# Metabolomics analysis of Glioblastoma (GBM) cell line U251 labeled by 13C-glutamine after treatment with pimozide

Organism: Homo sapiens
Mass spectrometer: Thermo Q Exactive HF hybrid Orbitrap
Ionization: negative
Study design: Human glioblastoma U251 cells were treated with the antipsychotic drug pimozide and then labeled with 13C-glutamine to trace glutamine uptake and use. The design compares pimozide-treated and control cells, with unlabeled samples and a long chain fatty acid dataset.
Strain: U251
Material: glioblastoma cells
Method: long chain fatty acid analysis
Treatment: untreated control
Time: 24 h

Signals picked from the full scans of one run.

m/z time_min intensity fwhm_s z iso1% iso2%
373.151 9.62 1.1e5 2 - - -
257.211 9.62 1.1e5 2 - - -
499.266 9.62 1.8e5 2 - - -
498.261 9.63 5.3e5 3 - - -
372.149 9.63 3.7e5 4 - - -
195.139 9.63 5.8e5 4 - - -
764.413 9.63 1.1e5 3 - - -
423.332 9.64 1.5e5 3 - - -
556.364 9.64 1.1e5 2 - - -
455.012 9.64 1.0e5 3 - - -
271.229 9.64 1.2e5 2 - - -
374.292 9.64 1.1e5 3 - - -
479.337 9.64 1.2e5 2 - - -
239.068 9.64 5.4e5 5 - - -
628.463 9.64 2.3e5 3 - - -
286.211 9.64 1.8e5 3 - - -
493.353 9.64 1.1e5 2 - - -
614.447 9.65 3.6e5 4 1 39 -
225.186 9.65 1.2e5 2 - - -
422.327 9.66 5.4e5 4 - - -
269.175 9.66 2.3e5 5 - - -
423.008 9.66 1.2e5 2 - - -
647.245 9.66 1.0e5 3 - - -
405.018 9.66 9.2e4 8 - - -
716.420 9.66 1.9e5 2 - - -
316.779 9.66 1.5e5 4 - - -
255.139 9.66 2.1e5 3 - - -
427.096 9.66 1.2e5 3 - - -
353.196 9.66 7.9e4 7 - - -
281.176 9.67 3.0e5 4 - - -
477.359 9.67 1.2e5 2 - - -
505.012 9.68 1.1e5 2 - - -
586.319 9.69 1.6e5 2 - - -
600.331 9.69 1.2e5 2 - - -
786.308 9.69 1.2e5 1 - - -
519.026 9.69 1.0e5 3 - - -
289.010 9.69 8.7e4 4 - - -
509.336 9.69 2.7e5 2 1 19 -
523.352 9.69 2.2e5 2 - - -
729.487 9.70 1.1e5 1 - - -
534.253 9.70 1.8e5 3 - - -
487.019 9.70 1.2e5 1 - - -
609.403 9.71 1.0e5 2 - - -
535.315 9.72 1.9e5 3 - - -
267.156 9.72 2.9e5 1 - - -
623.419 9.72 1.1e5 3 - - -
391.002 9.72 1.0e5 1 - - -
322.994 9.72 7.9e4 37 - - -
770.501 9.72 8.8e4 2 - - -
242.072 9.73 1.3e5 1 - - -
478.294 9.73 1.3e5 2 - - -
620.319 9.73 1.2e5 3 - - -
494.739 9.73 3.9e5 3 2 63 -
585.328 9.73 2.3e5 8 - - -
610.247 9.73 1.8e5 3 - - -
676.386 9.73 1.7e5 2 1 27 -
637.411 9.73 1.4e5 2 - - -
279.188 9.73 1.4e5 7 - - -
467.323 9.73 1.3e5 2 - - -
437.025 9.73 1.1e5 2 - - -
254.581 9.73 1.1e5 1 - - -
356.281 9.73 2.2e5 24 - - -
371.255 9.73 1.8e5 3 - - -
662.369 9.73 1.6e5 2 1 24 -
425.339 9.73 1.5e5 2 - - -
526.314 9.74 1.3e5 2 - - -
197.119 9.74 2.6e5 3 - - -
453.307 9.74 1.5e5 2 - - -
357.229 9.74 1.3e5 2 - - -
439.354 9.74 1.2e5 2 - - -
291.989 9.74 1.0e5 43 - - -
242.185 9.75 1.4e5 3 - - -
573.180 9.75 1.1e5 3 - - -
519.026 9.75 9.4e4 2 - - -
379.216 9.75 1.0e5 3 - - -
431.096 9.75 1.7e5 5 - - -
283.191 9.76 9.8e4 1 - - -
450.263 9.76 4.5e5 3 1 25 -
523.313 9.76 1.0e5 2 - - -
343.248 9.76 8.7e4 2 - - -
699.489 9.76 1.2e5 3 1 32 -
509.297 9.76 9.3e4 2 - - -
319.195 9.76 9.4e4 3 - - -
465.249 9.77 1.0e5 2 - - -
745.398 9.77 8.7e4 1 - - -
572.357 9.77 1.1e5 2 - - -
479.242 9.78 5.1e5 4 - - -
586.374 9.78 9.4e4 2 - - -
405.066 9.78 2.1e5 18 - - -
316.779 9.78 1.3e5 5 - - -
455.014 9.78 1.1e5 39 - - -
239.130 9.78 8.1e4 3 - - -
356.999 9.78 8.1e4 3 - - -
267.196 9.78 1.8e5 7 - - -
309.206 9.78 8.5e4 3 - - -
480.245 9.78 1.3e5 2 - - -
399.007 9.78 9.0e4 2 - - -
239.165 9.79 9.9e4 5 - - -
437.025 9.79 9.5e4 2 - - -
305.022 9.79 8.2e4 2 - - -
334.207 9.79 2.9e5 5 - - -
217.854 9.79 1.5e5 12 - - -
371.245 9.79 1.4e5 3 - - -
359.167 9.79 1.2e5 6 - - -
569.022 9.79 1.2e5 1 - - -
671.387 9.80 2.4e5 2 1 31 -
657.372 9.80 1.9e5 3 1 40 -
430.085 9.80 1.1e5 4 - - -
296.998 9.81 7.7e4 65 - - -
429.080 9.82 3.4e5 5 - - -
494.739 9.82 3.0e5 3 2 61 -
367.001 9.82 8.3e4 9 - - -
758.468 9.82 4.9e5 3 1 40 13
342.265 9.82 2.0e5 19 - - -
478.294 9.82 9.2e4 2 - - -
620.320 9.82 8.7e4 2 - - -
289.011 9.82 8.0e4 52 - - -
572.170 9.82 3.7e5 4 1 27 -
610.246 9.82 1.3e5 3 1 27 -
669.199 9.82 8.7e4 2 - - -
299.777 9.82 7.9e4 2 - - -
535.315 9.82 1.2e5 3 1 23 -
495.740 9.83 8.1e4 2 - - -
358.995 9.84 9.7e4 26 - - -
236.971 9.84 1.0e5 55 - - -
281.176 9.84 1.5e5 4 - - -
484.155 9.84 1.4e5 40 - - -
338.206 9.84 1.8e5 4 - - -
327.218 9.84 1.6e5 11 1 16 -
469.029 9.84 8.2e4 5 - - -
350.125 9.85 1.3e5 9 - - -
537.017 9.85 8.8e4 26 - - -
399.251 9.85 1.0e5 3 - - -
334.995 9.85 8.2e4 39 - - -
423.007 9.85 8.9e4 19 - - -
662.469 9.86 9.0e4 2 - - -
253.217 9.86 4.6e5 3 1 18 -
234.976 9.86 2.5e5 93 - - -
407.328 9.86 1.4e5 3 - - -
442.318 9.86 5.1e5 3 1 28 -
456.333 9.86 3.2e5 3 1 29 -
396.312 9.86 1.1e5 3 - - -
587.015 9.87 8.3e4 6 - - -
477.359 9.87 8.8e4 4 - - -
629.355 9.87 1.0e5 3 - - -
399.008 9.87 8.4e4 2 - - -
457.251 9.88 8.7e4 3 - - -
609.139 9.88 1.7e5 4 1 49 -
311.223 9.88 9.6e4 9 - - -
269.212 9.89 3.6e5 4 1 17 -
403.327 9.89 2.5e5 3 1 20 -
455.241 9.89 2.2e5 4 1 28 -
628.385 9.89 1.5e5 2 - - -
237.150 9.89 3.1e5 4 - - -
614.371 9.89 1.7e5 3 - - -
389.311 9.89 3.2e5 3 - - -
283.192 9.89 1.4e5 4 - - -
351.182 9.89 9.5e4 5 - - -
610.247 9.90 2.1e5 2 1 40 -
547.775 9.90 8.8e4 2 - - -
519.312 9.90 8.6e4 3 - - -
355.000 9.90 8.4e4 15 - - -
758.468 9.90 2.2e5 3 1 46 -
478.294 9.90 8.2e4 3 - - -
494.739 9.90 4.2e5 3 2 58 -
535.316 9.90 1.4e5 3 1 19 -
620.319 9.90 1.6e5 3 1 32 -
606.303 9.90 9.2e4 2 1 24 -
355.195 9.91 4.7e5 5 - - -
241.181 9.91 4.2e5 4 - - -
312.172 9.91 1.1e5 6 - - -
325.148 9.92 8.2e4 5 - - -
540.326 9.92 4.1e5 4 - - -
356.198 9.92 1.1e5 5 - - -
408.258 9.92 3.4e5 3 1 29 -
342.302 9.92 8.6e4 3 - - -
541.332 9.93 1.0e5 3 1 18 -
526.315 9.93 3.9e5 3 1 28 -
313.079 9.94 4.7e5 4 1 26 15
329.233 9.94 8.5e4 7 - - -
500.168 9.96 2.7e5 41 - - -
495.152 9.96 9.3e4 23 - - -
593.274 9.96 1.8e5 3 1 27 -
309.153 9.96 1.1e5 19 - - -
300.218 9.96 9.3e4 3 - - -
521.148 9.97 1.4e5 18 1 28 -
597.095 9.97 2.7e5 24 1 44 23
254.080 9.97 2.4e5 50 2 33 -
619.077 9.97 1.1e5 14 - - -
279.149 9.98 8.4e4 4 - - -
509.167 9.98 1.2e5 33 - - -
559.256 9.98 8.0e4 3 - - -
476.279 9.98 1.4e5 3 1 30 -
275.168 9.99 1.3e5 5 - - -
495.257 9.99 1.6e5 4 1 22 -
250.080 9.99 1.2e5 23 - - -
381.229 9.99 1.1e5 4 - - -
279.162 10.00 9.6e4 4 - - -
309.172 10.00 9.4e4 11 - - -
282.207 10.00 9.0e4 3 - - -
359.148 10.00 7.8e4 4 - - -
520.152 10.00 3.4e5 20 - - -
345.133 10.00 1.6e5 4 - - -
351.184 10.00 8.0e4 8 - - -
555.309 10.01 1.8e5 4 - - -
328.249 10.01 7.8e4 3 - - -
199.852 10.01 1.0e5 34 - - -
556.312 10.02 8.6e4 3 - - -
323.169 10.03 2.2e5 6 1 21 -
197.119 10.03 1.1e5 4 - - -
408.259 10.03 2.4e5 3 1 30 -
524.338 10.04 1.1e5 2 1 34 -
349.129 10.04 9.5e4 4 - - -
538.354 10.04 7.8e4 2 - - -
564.332 10.04 2.8e5 6 - - -
587.012 10.04 9.3e4 15 - - -
220.960 10.05 1.1e5 52 - - -
578.347 10.05 2.0e5 6 1 34 -
565.334 10.05 9.0e4 3 - - -
431.328 10.06 1.7e5 3 1 30 -
389.292 10.06 1.2e5 3 - - -
490.331 10.06 1.1e5 3 1 35 -
218.960 10.06 8.8e4 53 - - -
253.181 10.06 3.2e5 4 - - -
476.315 10.06 1.4e5 3 1 29 -
625.135 10.06 1.4e5 4 - - -
384.276 10.06 9.0e4 3 - - -
374.140 10.06 1.1e5 4 - - -
509.297 10.07 2.7e5 3 1 31 -
523.313 10.07 2.7e5 3 1 28 -
202.987 10.07 8.6e4 35 - - -
601.152 10.08 9.4e4 14 1 33 -
346.260 10.08 2.5e5 3 1 21 -
332.244 10.08 2.2e5 3 1 18 -
283.192 10.08 2.0e5 6 - - -
269.176 10.08 8.0e4 4 - - -
273.092 10.10 4.7e5 4 - - -
597.305 10.10 4.6e5 3 1 35 8
422.268 10.10 2.1e5 3 1 31 -
476.877 10.10 1.3e5 4 - - -
271.193 10.10 1.0e5 6 - - -
553.369 10.11 2.0e5 2 - - -
567.380 10.11 2.0e5 3 1 29 -
274.095 10.11 1.0e5 3 - - -
472.883 10.12 8.6e4 4 - - -
552.331 10.12 4.6e5 3 - - -
229.181 10.12 2.6e5 5 1 14 -
275.168 10.12 2.6e5 5 1 18 -
339.218 10.12 2.4e5 5 1 23 -
553.362 10.12 2.1e5 1 1 40 -
474.879 10.12 1.8e5 4 - - -
366.143 10.12 9.1e4 5 - - -
434.349 10.12 7.8e4 3 - - -
430.871 10.12 1.5e5 4 - - -
337.202 10.12 9.2e4 5 - - -
397.079 10.13 4.7e5 10 - - -
379.157 10.13 2.2e5 11 - - -
428.874 10.13 2.1e5 4 - - -
426.877 10.13 9.5e4 4 - - -
579.168 10.13 8.3e4 3 - - -
365.141 10.13 3.3e5 10 - - -
795.330 10.13 1.5e5 5 - - -
398.081 10.14 1.3e5 5 - - -
300.151 10.14 1.6e5 9 - - -
390.323 10.14 1.6e5 3 - - -
526.257 10.15 1.0e5 2 - - -
524.336 10.15 4.2e5 3 1 32 -
568.266 10.15 2.4e5 3 - - -
798.440 10.15 1.9e5 2 1 47 -
404.339 10.15 1.2e5 3 1 20 -
600.204 10.15 3.2e5 2 1 40 13
595.285 10.15 3.1e5 3 1 25 -
622.375 10.15 1.1e5 2 - - -
582.285 10.16 2.0e5 2 1 31 -
299.110 10.16 9.2e4 5 - - -
448.303 10.16 8.0e4 2 - - -
354.265 10.16 1.5e5 20 - - -
357.192 10.16 8.4e4 3 - - -
447.299 10.17 2.9e5 2 - - -
255.197 10.17 2.6e5 11 1 18 -
340.250 10.17 1.4e5 22 - - -
357.151 10.17 1.5e5 4 - - -
257.212 10.17 1.4e5 4 - - -
476.315 10.17 7.8e4 3 - - -
390.172 10.18 9.5e4 4 - - -
247.171 10.19 2.3e5 32 - - -
566.348 10.19 1.4e5 3 1 29 -
601.031 10.19 1.1e5 69 - - -
283.155 10.19 8.6e4 6 - - -
606.282 10.19 1.1e5 3 - - -
257.176 10.19 9.8e4 6 - - -
624.206 10.19 1.7e5 3 1 38 -
407.302 10.19 1.1e5 3 - - -
489.301 10.19 2.7e5 3 1 20 -
453.228 10.20 1.4e5 4 - - -
592.268 10.20 1.4e5 2 1 37 -
607.283 10.20 8.3e4 3 - - -
473.004 10.20 8.1e4 2 - - -
467.243 10.20 1.2e5 4 - - -
312.172 10.21 4.7e5 12 - - -
519.747 10.21 2.2e5 3 1 28 -
670.335 10.21 9.6e4 2 - - -
526.754 10.21 9.6e4 3 2 72 -
660.262 10.21 1.4e5 3 1 47 -
585.332 10.21 1.1e5 2 1 34 -
468.275 10.21 1.6e5 3 1 29 -
520.245 10.21 1.3e5 3 - - -
313.164 10.21 1.0e5 12 - - -
508.341 10.21 8.5e4 3 1 22 -
481.258 10.22 5.7e5 4 1 26 -
496.412 10.23 1.2e5 3 - - -
587.011 10.23 9.6e4 30 - - -
522.320 10.23 1.1e5 3 - - -
376.271 10.24 1.1e5 2 - - -
524.334 10.24 2.0e5 3 1 29 -
295.155 10.24 1.6e5 6 - - -
348.222 10.24 1.6e5 5 - - -
513.182 10.24 3.3e5 44 1 27 -
626.348 10.24 3.7e5 3 - - -
380.274 10.24 2.9e5 3 1 17 -
612.333 10.25 5.0e5 3 1 38 9
404.212 10.25 1.2e5 5 1 34 -
627.352 10.25 1.3e5 3 1 17 -
569.274 10.25 7.8e4 5 - - -
476.279 10.26 4.6e5 3 1 27 -
234.158 10.26 2.9e5 5 1 6 -
566.307 10.27 9.8e4 2 - - -
345.187 10.28 1.5e5 4 - - -
535.352 10.29 2.7e5 3 1 32 -
325.239 10.29 2.7e5 5 1 24 -
571.290 10.30 2.0e5 3 - - -
544.267 10.30 1.0e5 4 - - -
533.165 10.30 3.5e5 25 1 32 -
321.211 10.30 3.1e5 4 1 19 -
583.290 10.31 1.5e5 3 - - -
314.234 10.31 9.0e4 3 - - -
299.202 10.31 8.8e4 3 - - -
314.083 10.31 1.2e5 4 - - -
253.143 10.32 9.3e4 5 - - -
536.646 10.32 1.1e5 3 2 46 -
362.238 10.32 7.9e4 3 - - -
197.155 10.32 3.6e5 4 1 15 -
507.747 10.32 1.0e5 3 2 54 -
404.151 10.32 9.2e4 4 - - -
536.143 10.32 1.5e5 4 1 35 -
422.268 10.33 1.5e5 4 - - -
697.405 10.34 1.9e5 4 1 50 -
496.339 10.34 9.2e4 3 - - -
482.261 10.35 7.8e4 3 - - -
450.263 10.35 2.1e5 3 1 25 -
683.389 10.35 1.7e5 4 - - -
719.216 10.35 9.6e4 3 - - -
481.257 10.35 3.0e5 3 - - -
524.335 10.35 1.5e5 3 1 32 -
510.320 10.36 1.9e5 4 1 36 -
199.171 10.36 1.0e5 5 - - -
549.327 10.37 1.1e5 3 1 42 -
324.190 10.37 1.3e5 12 - - -
535.313 10.37 1.2e5 3 - - -
636.350 10.38 1.1e5 3 - - -
505.010 10.38 8.3e4 14 - - -
495.747 10.38 5.0e5 3 2 54 -
502.754 10.38 2.4e5 3 2 44 -
612.262 10.38 3.1e5 3 1 39 -
622.339 10.38 2.3e5 3 1 37 -
608.318 10.38 1.4e5 3 - - -
375.142 10.38 1.4e5 3 - - -
537.329 10.39 3.0e5 2 1 24 -
480.309 10.39 1.5e5 3 1 30 -
476.315 10.39 9.2e4 3 - - -
353.197 10.39 7.9e4 12 - - -
584.358 10.39 1.1e5 5 - - -
530.302 10.39 9.8e4 3 - - -
600.204 10.40 5.7e5 3 1 45 14
457.365 10.40 2.6e5 3 1 33 -
568.267 10.40 4.5e5 4 1 32 -
582.282 10.40 3.3e5 3 1 31 -
551.033 10.40 9.4e4 45 - - -
443.349 10.40 3.1e5 3 1 24 -
633.040 10.40 1.1e5 57 - - -
583.041 10.40 8.5e4 15 - - -
404.212 10.41 1.3e5 4 1 30 -
327.218 10.42 1.0e5 14 - - -
643.291 10.42 2.3e5 3 1 34 9
464.280 10.42 2.0e5 3 - - -
624.206 10.42 3.6e5 3 1 47 15
592.266 10.42 2.9e5 2 1 37 -
313.239 10.42 1.6e5 5 1 15 -
606.282 10.43 2.5e5 2 - - -
281.176 10.44 1.2e5 4 - - -
283.228 10.44 1.7e5 11 - - -
684.350 10.45 1.0e5 2 - - -
498.273 10.45 8.6e4 4 - - -
660.262 10.45 3.3e5 3 1 43 -
526.754 10.45 2.4e5 3 1 32 -
632.360 10.45 9.1e4 3 - - -
670.335 10.45 2.5e5 3 1 39 -
585.331 10.45 2.3e5 3 1 34 -
656.318 10.45 1.4e5 3 - - -
528.310 10.45 1.2e5 3 1 30 -
